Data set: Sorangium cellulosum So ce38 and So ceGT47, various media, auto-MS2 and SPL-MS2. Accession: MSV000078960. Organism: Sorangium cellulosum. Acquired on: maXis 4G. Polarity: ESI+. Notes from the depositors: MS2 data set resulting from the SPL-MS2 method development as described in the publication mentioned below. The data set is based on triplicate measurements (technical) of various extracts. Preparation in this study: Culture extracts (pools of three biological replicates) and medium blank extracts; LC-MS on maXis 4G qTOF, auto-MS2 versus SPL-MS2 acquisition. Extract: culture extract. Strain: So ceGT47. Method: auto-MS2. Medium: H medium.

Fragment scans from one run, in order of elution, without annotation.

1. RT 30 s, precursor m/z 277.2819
239.1056=1000  243.0650=183  261.0756=855  262.0792=212

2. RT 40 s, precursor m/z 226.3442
154.0749=71  181.1342=178  209.1289=1000  210.1316=96

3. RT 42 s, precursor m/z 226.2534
154.0746=73  181.1336=151  209.1288=1000  210.1312=115

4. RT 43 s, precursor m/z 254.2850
166.1339=39  167.1185=244  168.1215=33  194.1290=387  195.1134=1000  196.1162=130  212.1392=20  220.1077=60  237.1349=50

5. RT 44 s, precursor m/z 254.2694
166.1339=37  167.1184=284  168.1223=24  194.1293=326  195.1135=1000  196.1160=130  212.1385=27  220.1082=73  237.1351=45

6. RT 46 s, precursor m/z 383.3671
158.0912=261  175.1185=394  181.0976=849  182.0997=141  185.1046=133  195.0764=149  199.1079=226  209.0928=896  210.0944=180  213.1255=167  228.1705=133  237.1321=137  252.0968=141  254.1623=673  255.1450=933  268.1413=100  269.1231=184  272.1719=100  305.1620=141  320.1695=202  323.1686=284  341.1782=400  342.1861=137  348.1667=118  349.1504=129  365.1931=102  366.1753=1000  367.1789=257

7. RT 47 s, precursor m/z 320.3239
155.0831=23  188.1080=22  216.1018=108  232.1455=22  233.1280=246  234.1322=23  260.1402=43  261.1229=1000  262.1270=137  303.1446=71  304.1484=21

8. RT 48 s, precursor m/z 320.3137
188.1061=37  216.1018=85  233.1283=466  234.1311=54  254.1597=234  255.1653=39  261.1230=1000  262.1263=196  275.1496=37  278.1502=40  303.1442=114

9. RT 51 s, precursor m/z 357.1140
147.1133=135  181.0964=166  183.1131=1000  184.1162=112  185.1173=35  209.0911=93  211.1075=131  213.1227=66  228.1696=64  238.1566=37  240.1343=135  245.1257=35  246.1811=185  247.1839=47  254.1605=37  255.1650=45  256.1649=136  257.1635=53  294.1761=43  312.1926=50  329.2172=35  340.1856=64

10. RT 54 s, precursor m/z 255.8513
168.1494=50  169.1339=465  170.1389=61  185.1037=30  194.1255=45  195.1131=55  196.1444=49  197.1286=1000  198.1322=117  211.1551=41  214.1526=38  239.1505=99

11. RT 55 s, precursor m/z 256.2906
169.1342=208  195.1142=31  197.1288=1000  198.1320=90  202.1190=38  211.1565=37  239.1505=73

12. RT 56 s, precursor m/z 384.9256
158.0937=179  175.1192=241  176.1224=63  183.1138=616  184.1163=96  209.0927=153  211.1080=187  223.1185=61  226.1182=100  240.1455=295  241.1164=98  251.1136=138  257.1605=238  258.1647=69  268.1403=509  269.1430=119  286.1512=294  287.1512=81  297.1953=93  324.1581=84  325.1867=64  326.1694=86  343.1973=160  344.2035=68  368.1922=167  369.1952=69  383.2038=1000

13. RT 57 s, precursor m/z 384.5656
158.0926=245  175.1187=344  181.0977=186  183.1129=635  209.0923=436  211.1070=219  213.1210=81  223.1174=88  226.1200=131  240.1447=602  241.1180=86  251.1146=369  252.0997=84  255.1449=264  256.1494=84  256.1746=92  257.1588=233  268.1403=1000  269.1248=163  269.1420=141  284.1241=92  286.1507=980  287.1537=188  297.1927=111  309.1608=80  324.1574=108  343.1976=225  349.1539=103  366.1772=147  368.1931=195

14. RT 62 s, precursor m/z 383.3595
181.0967=89  206.0933=95  209.0924=519  210.0938=126  223.1192=79  226.1188=165  227.1027=85  240.1454=442  241.1205=104  241.1499=164  251.1144=258  255.1456=123  268.1406=1000  269.1251=74  269.1429=95  281.1554=57  286.1513=499  287.1547=85  324.1549=270  325.1579=64  349.1515=80  366.1752=64

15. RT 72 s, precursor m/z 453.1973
181.0969=84  209.0920=217  210.0941=53  227.1025=1000  228.1068=119

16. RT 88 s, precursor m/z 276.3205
175.0870=480  176.0901=60  186.1280=226  187.1303=46  188.1433=36  203.0817=160  204.0865=39  214.1215=76  215.1224=37  231.1497=575  232.1523=92  242.1872=198  243.1866=29  259.1444=1000  260.1469=203

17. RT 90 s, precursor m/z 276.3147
175.0880=218  176.0914=50  186.1283=151  203.0820=101  204.0894=47  214.1244=66  231.1493=377  242.1881=48  259.1445=1000  260.1483=124

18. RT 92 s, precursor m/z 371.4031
147.1142=52  197.1289=1000  198.1313=156  213.1253=51  225.1238=63  242.1888=46  260.1973=136  270.1823=122  326.2076=54  343.2292=53  354.2032=43

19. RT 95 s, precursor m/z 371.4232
147.1137=80  169.1326=27  197.1291=1000  198.1318=150  213.1221=36  224.1774=21  225.1248=60  242.1854=33  252.1695=27  260.1974=189  261.1985=43  270.1810=140  271.1856=20  336.1957=21  343.2328=25  353.2199=28  354.2032=28

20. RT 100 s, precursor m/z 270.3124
166.1230=43  182.1654=34  183.1496=326  184.1525=33  210.1604=25  211.1444=1000  212.1471=130  225.1711=22  253.1655=75

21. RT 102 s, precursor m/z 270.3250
166.1237=43  183.1494=301  184.1525=39  210.1600=25  211.1445=1000  212.1474=129  253.1660=56

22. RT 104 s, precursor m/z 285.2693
166.0617=107  187.0866=31  194.0813=31  195.0909=34  199.0846=35  212.1186=1000  213.1217=158  224.1192=89  239.1277=49  240.1124=98  257.1403=589  258.1423=71  267.1226=80  268.1082=264  269.1108=41  270.1928=398  271.1929=48

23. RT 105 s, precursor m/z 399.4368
158.0934=143  159.0949=34  175.1192=375  176.1217=33  197.1287=1000  198.1320=134  223.1571=38  225.1243=160  226.1278=32  229.1544=39  269.1252=50  271.1763=181  272.1803=35  285.1354=68  298.1866=55  311.2055=95  312.2128=35  336.2046=32  339.2056=43  340.1859=66  357.2141=173  358.2179=41  381.2231=31  382.2085=220  383.2088=79

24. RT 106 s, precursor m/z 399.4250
158.0928=170  175.1196=236  185.1044=23  197.1286=1000  198.1317=138  211.1428=21  224.1401=23  225.1241=141  228.1736=23  253.1658=33  269.1244=40  270.1920=43  271.1746=153  282.1488=36  285.1389=25  300.1555=26  304.1756=41  311.2062=39  339.2022=79  340.1887=55  353.2274=27  357.2120=118  358.2144=40  371.2293=32  381.2243=66  382.2082=149  383.2081=57

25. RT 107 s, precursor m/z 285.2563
166.0610=156  187.0878=58  194.0791=46  197.1286=48  212.1184=1000  213.1217=97  224.1195=74  239.1288=111  240.1126=124  257.1399=452  258.1421=119  267.1237=130  268.1068=294

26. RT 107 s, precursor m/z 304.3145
172.1130=29  175.0867=64  200.1067=88  216.1497=22  217.1338=407  218.1363=45  244.1444=32  245.1293=1000  246.1318=134  259.1552=27  287.1498=89

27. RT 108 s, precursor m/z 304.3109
172.1125=35  175.0863=46  200.1063=80  217.1338=329  218.1363=46  245.1289=1000  246.1316=147  287.1512=73

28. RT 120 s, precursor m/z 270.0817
166.1233=22  182.1644=21  183.1493=332  184.1525=43  209.1286=100  210.1315=23  211.1446=1000  212.1486=140  225.1714=24  226.1555=42  250.1355=28  253.1657=104

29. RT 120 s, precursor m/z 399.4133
158.0928=434  175.1198=650  197.1289=1000  198.1315=180  225.1234=328  226.1259=127  229.1179=119  229.1553=118  242.1507=141  269.1251=99  271.1762=503  281.1600=81  298.1853=88  311.2092=141  339.2003=135  340.1866=125  353.2241=86  357.2153=254  364.1981=100  382.2063=208  383.2113=92

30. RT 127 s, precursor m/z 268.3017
181.1344=71  209.1284=1000  210.1325=121  226.1554=276  227.1575=33

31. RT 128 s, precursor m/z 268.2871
181.1348=97  209.1290=1000  210.1332=115  226.1552=217  227.1568=73

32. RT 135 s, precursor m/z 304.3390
172.1132=31  175.0875=33  200.1070=56  216.1501=33  217.1335=369  218.1388=55  244.1436=47  245.1287=1000  246.1318=166  247.1369=20  259.1572=26  287.1498=73  288.1499=28

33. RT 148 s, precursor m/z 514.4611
158.0932=24  167.0820=41  175.1193=66  212.1408=70  213.1232=27  215.0842=41  230.1496=53  243.0786=23  244.1294=22  245.1133=34  255.1450=1000  256.1478=113  272.1715=102  273.1745=32  386.1839=31  472.2198=54

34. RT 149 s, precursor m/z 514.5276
158.0931=25  167.0815=56  175.1198=53  211.1560=20  212.1397=75  213.1229=37  215.0841=50  230.1497=68  237.1331=24  243.0799=34  245.1132=28  255.1454=1000  256.1486=194  272.1720=172  273.1737=42  340.1310=21  386.1868=24  472.2198=63  496.2283=21

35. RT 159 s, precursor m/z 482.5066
173.0928=272  185.1662=90  186.1706=27  187.1075=22  195.1120=25  213.1602=95  262.1180=42  270.1451=1000  271.1475=191  272.1487=21  284.1609=68

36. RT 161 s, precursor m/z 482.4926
173.0927=231  174.0949=48  185.1653=65  195.1134=24  213.1604=38  214.1619=26  270.1449=1000  271.1483=200  272.1506=49  364.2100=22  389.7168=25  399.2175=24  400.2136=27  429.6978=20  436.2102=26

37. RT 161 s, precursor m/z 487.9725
175.1193=616  183.1538=313  201.1238=490  204.1136=298  211.1423=278  212.1421=278  229.1167=677  237.1344=889  240.0976=268  243.1332=338  247.1266=338  254.1582=318  255.1461=944  260.1607=727  272.1720=606  273.1749=328  286.1363=278  359.7210=798  360.2249=308  368.2373=429  368.7307=293  407.1611=328  423.2606=298  466.2862=389  473.2512=273  482.3064=1000  483.3069=632

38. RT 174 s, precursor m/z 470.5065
183.1117=224  197.1288=556  198.1312=159  211.1131=97  225.1234=273  228.1705=102  229.1565=144  244.1677=103  246.1805=1000  250.1542=97  260.1967=526  270.1426=98  289.1606=125  296.1972=92  319.1799=137  324.1907=124  333.1575=98  345.6997=98  349.1962=129  358.1895=107  359.1920=107  364.1847=93  380.6972=92  385.4447=122  385.6960=124  404.2167=220  408.2080=88  413.7129=502  414.1762=149  414.2174=259  414.7292=197  423.7489=144  433.2339=105  435.4746=100  464.7480=98  468.2816=185

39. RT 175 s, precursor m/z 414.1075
159.0936=94  169.1353=57  171.1137=81  176.0823=82  197.1273=91  199.1070=82  201.1235=52  202.1267=54  204.0770=78  209.0911=57  209.1418=53  213.0861=66  221.1036=1000  222.1068=162  237.1338=55  241.0829=62  249.0979=384  250.1010=146  253.1312=57  254.1597=171  255.1437=59  267.1081=74  272.1722=343  285.1628=83  286.1890=139  296.1730=52  303.1447=97  303.2164=103  314.2032=74  333.1641=55  337.1967=61  365.1932=320  366.1930=70  383.2397=87  400.2640=393  401.2652=75

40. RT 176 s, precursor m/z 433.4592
166.0865=54  181.0972=32  209.0927=172  223.1192=23  226.1191=28  227.1032=23  240.1458=78  251.1137=105  263.1394=28  268.1400=167  269.1244=61  286.1515=1000  287.1541=165  291.1332=23  305.1605=98  306.1625=21  374.1693=29  399.1645=23  416.1891=21
